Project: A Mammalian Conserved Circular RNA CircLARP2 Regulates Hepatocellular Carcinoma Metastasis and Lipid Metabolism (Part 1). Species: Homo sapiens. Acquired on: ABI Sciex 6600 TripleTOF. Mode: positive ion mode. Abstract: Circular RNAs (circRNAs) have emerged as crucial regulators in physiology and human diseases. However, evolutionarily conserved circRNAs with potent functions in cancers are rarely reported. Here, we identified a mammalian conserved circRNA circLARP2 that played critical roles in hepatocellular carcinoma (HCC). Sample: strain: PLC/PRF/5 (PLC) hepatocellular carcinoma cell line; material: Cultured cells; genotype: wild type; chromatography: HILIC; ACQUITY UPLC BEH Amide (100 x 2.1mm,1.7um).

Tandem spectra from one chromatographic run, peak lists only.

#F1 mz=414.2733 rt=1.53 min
+++ above 25% of base peak	45.0313, 85.0223

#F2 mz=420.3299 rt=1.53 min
+++ above 25% of base peak	262.1921

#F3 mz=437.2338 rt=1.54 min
+++ above 25% of base peak	437.2295
++ 5-25%	437.1795, 437.3441

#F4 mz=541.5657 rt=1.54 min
+++ above 25% of base peak	312.3236, 256.2532, 256.2712, 541.5698
++ 5-25%	89.0600, 284.2751, 284.3012, 399.0314, 456.9696

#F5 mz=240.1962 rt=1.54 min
+++ above 25% of base peak	55.0548, 95.0809, 98.9591, 113.9816, 135.1133, 139.0835, 157.0745, 166.0797

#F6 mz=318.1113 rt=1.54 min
+++ above 25% of base peak	256.2600, 270.2788, 88.0774
++ 5-25%	300.2881, 122.0777, 102.0938, 56.0477, 57.0675, 43.0543, 70.0680
+ below 5%	58.0675, 74.0555, 84.0559, 86.0620, 118.0850

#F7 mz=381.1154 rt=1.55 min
+++ above 25% of base peak	270.2673, 256.2668, 318.3022
++ 5-25%	282.0783, 300.2783, 353.1265

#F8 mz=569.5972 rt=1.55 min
+++ above 25% of base peak	569.5989, 256.2645, 284.2846

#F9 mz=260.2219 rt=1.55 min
+++ above 25% of base peak	86.0959, 72.0771, 88.0404, 106.0893, 130.0491, 130.0619, 130.0715, 143.1128, 143.1245, 158.0551, 158.0852, 242.2031, 260.2184

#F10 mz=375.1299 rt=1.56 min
+++ above 25% of base peak	357.1276, 243.0786, 243.0896, 313.3251, 327.3610, 357.1011, 123.0905, 161.0834, 312.3160, 327.3305

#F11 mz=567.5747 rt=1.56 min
+++ above 25% of base peak	567.5715, 256.2577, 256.2711, 338.3539
++ 5-25%	338.3255

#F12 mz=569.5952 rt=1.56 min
+++ above 25% of base peak	569.5886, 256.2577, 256.2711, 312.3359, 284.2964, 340.3549
++ 5-25%	257.2642, 312.3160

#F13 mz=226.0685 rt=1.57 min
+++ above 25% of base peak	55.0558, 69.0717, 79.0539, 81.0656, 83.0847, 95.0836, 97.0961, 105.0699, 134.0537, 134.0748, 41.0389, 55.0495, 67.0488, 70.0621, 93.0719, 107.0874, 121.1015, 131.0848, 152.0623, 208.1656, 209.0993

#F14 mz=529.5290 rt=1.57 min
+++ above 25% of base peak	529.5213
++ 5-25%	256.2599, 122.0684, 256.2802, 300.2904, 408.2687, 408.3170

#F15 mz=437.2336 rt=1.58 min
+++ above 25% of base peak	169.0283, 113.0055

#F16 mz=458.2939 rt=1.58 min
+++ above 25% of base peak	89.0547, 133.0858

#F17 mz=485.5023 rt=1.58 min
+++ above 25% of base peak	256.2645, 485.5066
++ 5-25%	133.0972, 228.2328, 284.2823

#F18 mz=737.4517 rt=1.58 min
+++ above 25% of base peak	737.4506, 160.0454, 719.4773, 335.1076, 719.4132, 719.4547, 719.4924
++ 5-25%	184.0684

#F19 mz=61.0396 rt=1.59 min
+++ above 25% of base peak	44.0149

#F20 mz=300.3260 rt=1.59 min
+++ above 25% of base peak	136.0624
++ 5-25%	137.0608, 89.0613, 45.0332
+ below 5%	63.0084

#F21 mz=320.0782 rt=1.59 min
+++ above 25% of base peak	158.0517, 228.2307, 258.2570, 258.2728, 102.0853, 158.0323, 256.2600, 271.2847, 302.3102

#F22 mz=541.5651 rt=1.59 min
+++ above 25% of base peak	256.2578, 284.3012, 312.3137
++ 5-25%	89.0573, 133.0777, 136.0558, 173.0640, 228.2328, 284.2776

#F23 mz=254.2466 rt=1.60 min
+++ above 25% of base peak	57.0716, 226.0850, 55.0558, 59.0438, 65.0401, 95.0822, 111.0570, 148.0310, 254.2460

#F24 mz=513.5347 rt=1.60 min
+++ above 25% of base peak	284.2891, 256.2620, 513.5401, 136.0590
++ 5-25%	228.2347, 312.3383
+ below 5%	75.0199, 75.0247, 89.0519, 133.0840, 312.3010, 327.1956, 328.2105, 340.3444

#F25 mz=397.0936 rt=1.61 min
+++ above 25% of base peak	136.0672, 119.0734, 119.0857, 225.9646, 264.1044, 265.0759, 279.1920, 317.2649, 334.2615, 336.1267, 345.9958, 353.1499, 360.0199, 362.0090

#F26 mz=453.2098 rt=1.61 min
+++ above 25% of base peak	89.0625, 133.0808, 239.1531, 421.2061, 240.1364, 240.1494

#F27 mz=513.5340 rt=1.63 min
+++ above 25% of base peak	256.2643, 284.2892
++ 5-25%	312.3259
+ below 5%	133.0873, 228.2284

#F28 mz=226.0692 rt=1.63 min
+++ above 25% of base peak	95.0850, 81.0681, 97.1044, 41.0353, 43.0137, 55.0527, 69.0624, 70.0633, 86.0607, 100.0762, 107.0815, 109.0947, 125.0942, 209.0972

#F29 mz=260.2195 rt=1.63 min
+++ above 25% of base peak	86.0959, 143.1262, 144.0725, 260.2229, 72.0795, 84.0391, 88.0720, 102.0540, 136.0557, 136.9209, 144.0641, 157.0744, 242.2293

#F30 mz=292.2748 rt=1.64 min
+++ above 25% of base peak	244.2543, 242.2511, 292.2722, 230.2411
++ 5-25%	75.0613, 88.0734, 242.2643, 243.2385, 243.2539

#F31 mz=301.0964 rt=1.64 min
+++ above 25% of base peak	137.0673, 136.0590
++ 5-25%	63.0062, 71.0690, 45.0341, 64.0084, 77.0206, 79.0527, 84.0507, 89.0573, 90.0626, 119.0366, 120.0337, 136.0803, 138.0578, 139.0519, 147.0189, 241.0562, 265.2567

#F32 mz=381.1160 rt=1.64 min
+++ above 25% of base peak	307.0783, 340.3445, 381.1119, 160.0364, 163.1355, 237.0650, 241.1828, 279.0794, 307.0562, 307.0956

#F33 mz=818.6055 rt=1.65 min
+++ above 25% of base peak	818.6164, 184.0661
++ 5-25%	256.2685, 677.5175, 677.5468, 800.5881, 256.2798, 485.4963, 759.4731

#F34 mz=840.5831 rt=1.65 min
+++ above 25% of base peak	840.5813, 755.5398, 782.5562
++ 5-25%	184.0718, 781.5226, 782.5325, 782.6033

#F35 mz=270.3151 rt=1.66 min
+++ above 25% of base peak	57.0705, 152.0759, 43.0543, 46.0678, 71.0902, 85.1038, 199.0665, 41.0388, 46.0248, 71.0831, 86.0971, 96.0533, 106.0587, 110.0698, 111.0539, 126.9808, 134.0486, 138.0709, 158.1556, 199.0803, 212.0680, 222.0567

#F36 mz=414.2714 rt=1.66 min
+++ above 25% of base peak	133.0823, 45.0359, 89.0585

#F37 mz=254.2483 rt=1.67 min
+++ above 25% of base peak	42.0369, 59.0525, 81.0707, 93.0692, 110.0641, 110.0980, 138.0545, 172.0707, 212.9512

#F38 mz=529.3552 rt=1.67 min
+++ above 25% of base peak	256.2666, 122.0668, 284.2868, 228.2326, 300.2903, 408.2942, 469.2162
++ 5-25%	255.7966, 256.2845, 256.2891, 408.2715

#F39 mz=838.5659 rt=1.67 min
+++ above 25% of base peak	838.5708
++ 5-25%	262.0440, 779.4938, 780.5417, 184.0663, 184.0892, 653.5424, 753.5065, 779.5291, 780.5810

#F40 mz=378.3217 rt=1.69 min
+++ above 25% of base peak	378.3188, 272.2458, 316.2969, 228.2368
++ 5-25%	70.0621, 74.0602, 147.0581, 280.3061, 316.3094

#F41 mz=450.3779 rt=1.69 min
+++ above 25% of base peak	256.2733, 98.9799, 300.2635, 344.3171, 388.3304

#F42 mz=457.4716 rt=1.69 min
+++ above 25% of base peak	228.2305, 256.2598
++ 5-25%	200.1964, 200.2043, 284.3105, 190.9975, 200.1884, 282.2835, 284.2796, 399.0086

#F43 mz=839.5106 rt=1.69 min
+++ above 25% of base peak	839.5151, 754.5135, 754.5676
++ 5-25%	184.0720, 780.4670

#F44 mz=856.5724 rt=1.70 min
+++ above 25% of base peak	856.5710, 754.5020, 771.5225
++ 5-25%	697.4805, 754.5405, 771.4952, 782.5255, 797.4628

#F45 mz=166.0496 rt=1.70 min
+++ above 25% of base peak	124.0934, 67.0396, 83.0616, 92.0579, 95.0644, 103.0572, 106.0415, 109.0462, 109.0580, 110.0626, 120.0522, 120.0722, 121.0411, 124.0778

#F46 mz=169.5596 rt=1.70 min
+++ above 25% of base peak	134.0569
++ 5-25%	152.0726, 81.0542, 77.0366, 106.0646, 79.0551, 124.0778

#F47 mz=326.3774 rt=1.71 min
+++ above 25% of base peak	46.0678, 70.0609, 85.1013, 97.1030, 186.2039, 227.1321, 237.0823, 252.0794, 272.2250, 281.0901, 290.1260

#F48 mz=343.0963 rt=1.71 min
+++ above 25% of base peak	141.9970, 240.2257, 172.0560, 271.0854, 282.2882, 315.1259, 325.0867

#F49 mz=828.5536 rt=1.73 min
+++ above 25% of base peak	828.5621
++ 5-25%	769.4943, 184.0721, 305.9786, 769.4202, 769.4670, 769.5294, 770.4614, 811.4885

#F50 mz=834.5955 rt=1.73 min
+++ above 25% of base peak	834.5878, 184.0702
+ below 5%	357.0797, 647.4389, 676.4653, 775.4855, 775.5325, 828.5176, 828.5782

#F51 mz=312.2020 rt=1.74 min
+++ above 25% of base peak	89.0599, 69.0717, 136.0574, 45.0312, 45.0359, 57.0334, 57.0685, 83.0859, 87.0464, 102.0895, 131.0622, 131.0751, 182.0396, 266.0812, 294.3154

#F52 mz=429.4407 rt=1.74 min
+++ above 25% of base peak	200.2063, 200.1944, 228.2305, 256.2553, 326.2711
++ 5-25%	71.0465, 88.0707, 226.0766, 326.2939, 341.0188

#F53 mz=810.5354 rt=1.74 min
+++ above 25% of base peak	184.0778, 751.4982
++ 5-25%	625.5305, 725.5201, 725.5845, 627.5283, 651.5179, 652.4471, 725.6110, 750.5355, 808.0215

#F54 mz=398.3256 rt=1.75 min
+++ above 25% of base peak	85.0248, 398.3297
++ 5-25%	55.0495, 81.0669, 97.1016, 135.1181, 182.0188

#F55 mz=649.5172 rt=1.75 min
+++ above 25% of base peak	184.0797, 339.2721, 649.5143

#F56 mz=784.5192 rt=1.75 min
+++ above 25% of base peak	184.0702
++ 5-25%	725.4822, 725.5164
+ below 5%	86.0985, 725.4520, 782.1679

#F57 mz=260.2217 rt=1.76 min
+++ above 25% of base peak	88.0760, 242.2094, 84.0429, 86.0971, 57.0695, 67.0545, 69.0717, 70.0644, 72.0783, 106.0805, 144.0505, 144.0607, 147.0580, 199.0884

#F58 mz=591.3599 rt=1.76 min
+++ above 25% of base peak	133.0872, 45.0303, 89.0585

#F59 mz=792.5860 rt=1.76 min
+++ above 25% of base peak	792.5772, 184.0663
++ 5-25%	651.5427, 651.5641
+ below 5%	124.9998, 733.4901, 733.5472

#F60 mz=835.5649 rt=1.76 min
+++ above 25% of base peak	184.0624, 124.9998, 185.0685, 648.4473, 776.4911, 820.5801, 820.6164

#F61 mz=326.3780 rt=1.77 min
+++ above 25% of base peak	326.3826
++ 5-25%	186.2135
+ below 5%	71.0855, 263.0868, 43.0506, 57.0684, 59.0503, 85.0248, 89.0572, 119.0841, 129.0589, 133.1018, 175.1070, 180.0769, 184.2035, 220.0595, 227.1363, 227.1723, 237.0822, 292.0703

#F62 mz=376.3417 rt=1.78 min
+++ above 25% of base peak	284.3033, 376.3370, 284.2843, 326.3699
++ 5-25%	85.1013, 244.0873, 284.2748

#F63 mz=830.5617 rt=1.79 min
+++ above 25% of base peak	830.5732
++ 5-25%	771.4481, 771.5106, 806.5678, 647.4922, 771.4637, 806.5159, 184.0720, 806.5918
